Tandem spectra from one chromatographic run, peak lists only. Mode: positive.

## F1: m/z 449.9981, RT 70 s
Peak m/z: 265.0394, 221.0498, 59.0600, 449.9972, 432.1395, 264.0317, 188.0700, 220.0421, 404.1396, 432.0952, 193.0554, 414.1265
int: 100, 56, 23, 22, 11, 7, 6, 6, 4, 4, 3, 3

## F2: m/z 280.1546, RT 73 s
Peak m/z: 280.1551, 262.1047, 262.0676, 234.0750, 262.1417, 206.0821, 234.1138, 220.0613, 252.0862, 236.0900, 178.0862, 263.1031, 192.1016, 190.0862, 218.1178
int: 100, 4, 2, 2, 2, 1, 1, 1, 1, 1, 1, 1, 1, 1, 1

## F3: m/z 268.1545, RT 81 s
Peak m/z: 268.1533, 250.1061, 250.0701, 222.0745, 208.1342, 232.0974, 250.1454, 206.1189, 222.1137, 204.1025, 232.0608, 206.0825, 208.0602, 204.0660, 194.1179, 178.0862, 194.0820
int: 100, 8, 3, 1, 1, 1, 1, 1, 1, 1, 1, 1, 1, 1, 1, 1, 1

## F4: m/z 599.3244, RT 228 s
Peak m/z: 599.3222, 438.2402
int: 100, 1

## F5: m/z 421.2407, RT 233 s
Peak m/z: 421.2470, 421.1907
int: 100, 67

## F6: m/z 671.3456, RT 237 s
Peak m/z: 671.3436, 525.2856, 526.2888, 349.1797, 481.2611, 305.1543
int: 100, 10, 3, 1, 1, 1

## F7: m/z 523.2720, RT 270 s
Peak m/z: 523.2763, 419.2237
int: 100, 2

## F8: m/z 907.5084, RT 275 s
Peak m/z: 907.5046, 481.2552
int: 100, 1

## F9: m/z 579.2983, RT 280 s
Peak m/z: 579.2974
int: 100

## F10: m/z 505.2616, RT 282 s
Peak m/z: 505.2609
int: 100

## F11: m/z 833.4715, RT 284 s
Peak m/z: 833.4682
int: 100

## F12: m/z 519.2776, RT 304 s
Peak m/z: 519.2760
int: 100

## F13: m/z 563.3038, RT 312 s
Peak m/z: 563.3021
int: 100

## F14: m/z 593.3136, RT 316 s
Peak m/z: 593.3123
int: 100

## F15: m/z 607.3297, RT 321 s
Peak m/z: 607.3281
int: 100

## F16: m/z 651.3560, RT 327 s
Peak m/z: 651.3538, 651.4469, 651.4884
int: 100, 3, 3

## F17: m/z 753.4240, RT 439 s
Peak m/z: 753.4218, 349.1804
int: 100, 1

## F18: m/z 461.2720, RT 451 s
Peak m/z: 461.2702, 460.2576
int: 100, 10

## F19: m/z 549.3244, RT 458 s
Peak m/z: 549.3221, 548.3096
int: 100, 29

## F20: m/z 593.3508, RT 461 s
Peak m/z: 593.3481, 592.3347, 593.4666
int: 100, 16, 3

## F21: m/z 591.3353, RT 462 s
Peak m/z: 591.3325
int: 100

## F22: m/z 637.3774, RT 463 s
Peak m/z: 637.3741, 184.0721, 393.2066, 133.0848
int: 100, 1, 1, 1

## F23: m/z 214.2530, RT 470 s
Peak m/z: 214.2522, 211.0542
int: 100, 1

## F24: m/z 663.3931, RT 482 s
Peak m/z: 663.4017, 89.0593, 349.1804, 371.2114, 187.0868, 382.7547, 545.4034, 101.0596, 125.8785, 381.3248, 654.7742, 119.0853, 96.0375, 71.9194, 195.0556, 383.8035, 173.8314, 152.0235, 495.5898, 99.0231, 503.3896, 370.9245
int: 100, 7, 7, 7, 6, 4, 4, 4, 4, 4, 4, 4, 4, 4, 4, 4, 4, 4, 4, 4, 4, 4

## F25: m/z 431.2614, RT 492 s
Peak m/z: 431.2558, 413.2307, 413.1887, 349.1974, 149.0955, 203.1062, 367.2250, 107.0850, 123.0794, 245.0925, 171.1174, 395.1776, 95.0849, 399.1742, 165.0905, 173.0955, 217.1209, 161.0943, 109.1004, 137.0956, 151.1107, 187.1104
int: 100, 4, 3, 3, 3, 3, 2, 2, 2, 2, 2, 2, 2, 2, 2, 2, 2, 2, 2, 2, 2, 2

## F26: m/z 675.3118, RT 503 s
Peak m/z: 547.2437, 133.0854, 89.0589, 99.0435, 177.0906, 137.0949, 487.7758, 393.1985, 330.2064, 268.9259, 666.6920, 197.1074, 186.7979, 210.9666, 368.0511, 61.9522, 188.8690, 209.0077
int: 100, 99, 79, 63, 57, 40, 40, 38, 36, 36, 35, 34, 34, 34, 34, 33, 32, 31

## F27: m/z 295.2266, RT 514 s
Peak m/z: 277.2156, 295.2282, 121.1007, 235.1126, 207.1736, 135.1164, 139.1113, 107.0847, 221.1322, 149.1319, 259.2048, 189.1629, 95.0847, 109.1004, 137.0954, 203.1270, 133.1003, 71.0488, 249.1635, 267.1731, 81.0692, 165.1267
int: 100, 76, 23, 22, 19, 18, 17, 16, 14, 14, 13, 13, 13, 13, 13, 12, 11, 11, 10, 9, 9, 9

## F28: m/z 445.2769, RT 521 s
Peak m/z: 445.2760, 236.1487
int: 100, 1

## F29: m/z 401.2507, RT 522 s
Peak m/z: 401.2451, 383.2169, 217.1203, 175.1104, 355.2230, 123.0797, 187.1100, 327.1541, 383.2547, 145.0995, 273.1812, 135.0789, 298.2706, 341.2057, 135.1153, 363.2132, 383.1802, 109.1000, 271.1681, 339.2263, 261.1455, 159.0787
int: 100, 5, 3, 3, 3, 3, 3, 3, 3, 3, 2, 2, 2, 2, 2, 2, 2, 2, 2, 2, 2, 2

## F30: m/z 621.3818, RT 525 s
Peak m/z: 621.3860, 184.0713, 261.1278, 131.0844, 229.1208, 89.0593, 165.0893, 133.0861, 419.3130, 551.7732, 144.9614, 211.0925, 302.1391, 601.5782, 172.0376, 62.9919, 121.8943, 183.0771, 198.8531, 301.2482, 81.0633, 77.0088
int: 100, 20, 11, 8, 7, 6, 6, 6, 6, 6, 5, 5, 5, 5, 5, 5, 5, 5, 5, 5, 5, 5

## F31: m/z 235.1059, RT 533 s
Peak m/z: 235.1055, 151.0386, 111.0532, 152.0419
int: 100, 48, 18, 2

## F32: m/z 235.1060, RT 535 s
Peak m/z: 235.1056, 151.0386, 111.0532
int: 100, 45, 17

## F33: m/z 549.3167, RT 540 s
Peak m/z: 513.3378, 549.3157, 235.0699, 469.3118, 217.1037
int: 100, 49, 27, 9, 8

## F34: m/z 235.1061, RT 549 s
Peak m/z: 235.1056, 151.0383, 217.1214, 111.0530, 175.1109, 179.0695, 175.1474, 175.0748, 217.1550, 189.1269, 193.1212
int: 100, 43, 32, 16, 3, 3, 2, 2, 2, 2, 1

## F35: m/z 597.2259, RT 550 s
Peak m/z: 469.3117, 517.3681, 184.0726, 561.2730, 173.0775, 411.1392, 261.1298
int: 100, 12, 7, 4, 4, 4, 3

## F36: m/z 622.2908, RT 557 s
Peak m/z: 524.3114, 622.2816, 506.3005, 184.0726, 481.3510, 604.2756, 432.2648, 488.2884, 578.4043, 156.1014, 189.1114, 586.2693, 518.3762, 104.1063
int: 100, 31, 20, 12, 11, 9, 7, 6, 5, 4, 4, 4, 3, 3

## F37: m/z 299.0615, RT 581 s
Peak m/z: 281.1863, 281.1523, 239.1785, 197.1305, 243.1355, 257.1521, 133.1003, 135.0793, 239.1418, 211.1095, 253.1564, 225.1250, 211.1464, 253.1925, 199.1464, 271.2034, 109.1000, 255.1720, 173.0940, 121.1002, 201.1255, 257.1873
int: 100, 83, 80, 80, 76, 73, 67, 66, 63, 59, 57, 54, 52, 52, 49, 49, 46, 46, 45, 44, 44, 42

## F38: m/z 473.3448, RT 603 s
Peak m/z: 473.3424, 473.2855
int: 100, 12

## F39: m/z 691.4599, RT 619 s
Peak m/z: 691.4592, 550.4858, 184.0726, 195.0023, 270.9020, 415.0194, 530.6118, 207.1367, 183.9386, 72.0268, 353.1085, 121.1010, 529.7338, 181.2327, 67.0703, 60.9043
int: 100, 10, 7, 3, 2, 2, 2, 1, 1, 1, 1, 1, 1, 1, 1, 1

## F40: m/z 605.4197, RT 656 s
Peak m/z: 545.2518, 546.2548, 573.2464, 574.2495, 459.2154, 605.4158
int: 100, 30, 23, 7, 4, 4

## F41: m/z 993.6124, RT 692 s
Peak m/z: 993.6047, 535.3270, 481.2751, 681.3712, 313.2368, 716.0684, 260.7708, 251.2335, 512.2111, 423.8401, 85.0551, 85.1223, 106.9560, 922.8898, 63.9010, 212.0037, 74.9486
int: 100, 16, 11, 10, 9, 8, 5, 4, 4, 4, 4, 4, 4, 4, 4, 4, 4

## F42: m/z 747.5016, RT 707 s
Peak m/z: 747.4929, 493.2743, 495.2898, 104.1065, 469.2738, 385.1737, 309.2420, 519.2872, 118.1169, 644.1309, 66.9679, 132.1005, 171.0125, 668.2861, 66.9198, 101.0599, 95.0840, 222.8750, 398.2433, 478.5836
int: 100, 88, 44, 22, 22, 21, 11, 10, 9, 8, 7, 6, 6, 6, 6, 6, 6, 6, 6, 6

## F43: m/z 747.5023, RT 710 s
Peak m/z: 385.1772, 747.4980, 493.2753, 469.2747, 495.2887, 519.2908, 104.1070, 285.2429, 305.8945, 206.0434, 731.2441, 403.1899, 194.2332, 99.9395, 101.9861, 603.7733, 113.9292, 91.1288
int: 100, 67, 49, 34, 28, 16, 12, 8, 7, 5, 5, 4, 4, 4, 4, 4, 4, 3

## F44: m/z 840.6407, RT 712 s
Peak m/z: 227.1999, 228.2032, 596.4184, 531.0670, 701.3705, 546.7896, 117.8853, 193.8180, 183.9309, 71.0609, 391.0303, 373.8381, 82.8853, 138.8279, 111.0691
int: 100, 40, 4, 4, 4, 4, 4, 4, 4, 4, 4, 4, 4, 3, 3

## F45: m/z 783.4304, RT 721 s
Peak m/z: 555.2186, 783.4260, 556.2220, 270.9847, 273.1793, 329.0266
int: 100, 44, 22, 11, 9, 5

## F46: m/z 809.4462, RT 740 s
Peak m/z: 555.2186, 809.4419, 581.2344, 556.2222, 270.9850, 582.2380, 299.1944, 329.0258, 273.1793
int: 100, 74, 60, 19, 16, 13, 9, 8, 7

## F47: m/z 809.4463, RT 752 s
Peak m/z: 555.2188, 809.4423, 581.2346, 270.9851, 299.1953, 329.0257, 273.1795, 288.9988
int: 100, 74, 57, 17, 10, 10, 8, 3

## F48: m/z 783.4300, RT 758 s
Peak m/z: 555.2180, 783.4252, 556.2214, 270.9845, 273.1789, 329.0262
int: 100, 49, 18, 11, 9, 5

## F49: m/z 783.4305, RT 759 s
Peak m/z: 555.2189, 783.4266, 556.2222, 270.9848, 273.1791, 329.0266
int: 100, 44, 18, 11, 9, 5

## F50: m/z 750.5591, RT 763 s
Peak m/z: 579.3573, 453.2168, 705.4969, 327.0767, 71.0851, 85.1010
int: 100, 71, 60, 22, 6, 4

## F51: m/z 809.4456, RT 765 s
Peak m/z: 555.2182, 581.2335, 809.4409, 270.9846, 556.2224, 299.1946, 329.0259, 582.2352, 273.1789, 288.9965
int: 100, 86, 78, 18, 13, 13, 12, 11, 9, 4

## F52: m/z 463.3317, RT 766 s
Peak m/z: 351.2051, 350.1972, 463.3351, 251.0802, 364.2086, 239.0800, 363.2032, 445.3174, 449.0791
int: 100, 95, 63, 40, 20, 13, 7, 5, 3

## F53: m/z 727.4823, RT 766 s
Peak m/z: 727.4799, 727.5912, 727.6393
int: 100, 3, 3

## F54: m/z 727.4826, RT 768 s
Peak m/z: 727.4796, 727.5886
int: 100, 3

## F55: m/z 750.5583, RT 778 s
Peak m/z: 579.3564, 453.2165, 705.4969, 327.0763, 71.0839, 85.0991
int: 100, 66, 58, 20, 4, 3

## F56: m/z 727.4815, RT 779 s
Peak m/z: 727.4789, 642.3706
int: 100, 1

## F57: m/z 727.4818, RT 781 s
Peak m/z: 727.4787, 641.3680
int: 100, 1

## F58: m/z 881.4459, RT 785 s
Peak m/z: 603.2184, 605.2340, 881.4419, 270.9848, 604.2213, 606.2362, 323.1947, 329.0260, 321.1790, 579.2198, 288.9953
int: 100, 73, 67, 32, 27, 18, 16, 16, 15, 5, 5

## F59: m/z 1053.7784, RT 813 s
Peak m/z: 1053.7734, 819.6432, 457.6667, 275.9271, 488.1561, 765.0396, 775.5144, 118.9738, 332.9010, 411.1570, 430.9445, 411.7572, 343.7689, 58.9596
int: 100, 2, 2, 2, 2, 2, 2, 2, 2, 1, 1, 1, 1, 1

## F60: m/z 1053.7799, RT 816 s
Peak m/z: 1053.7738, 445.5398, 764.0760, 499.3974, 1048.9352, 171.1360, 486.0967, 313.3621, 242.0197, 105.8843
int: 100, 3, 3, 3, 3, 3, 3, 3, 3, 3

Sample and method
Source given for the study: environmental samples
Acquired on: LTQ Orbitrap Elite
Material: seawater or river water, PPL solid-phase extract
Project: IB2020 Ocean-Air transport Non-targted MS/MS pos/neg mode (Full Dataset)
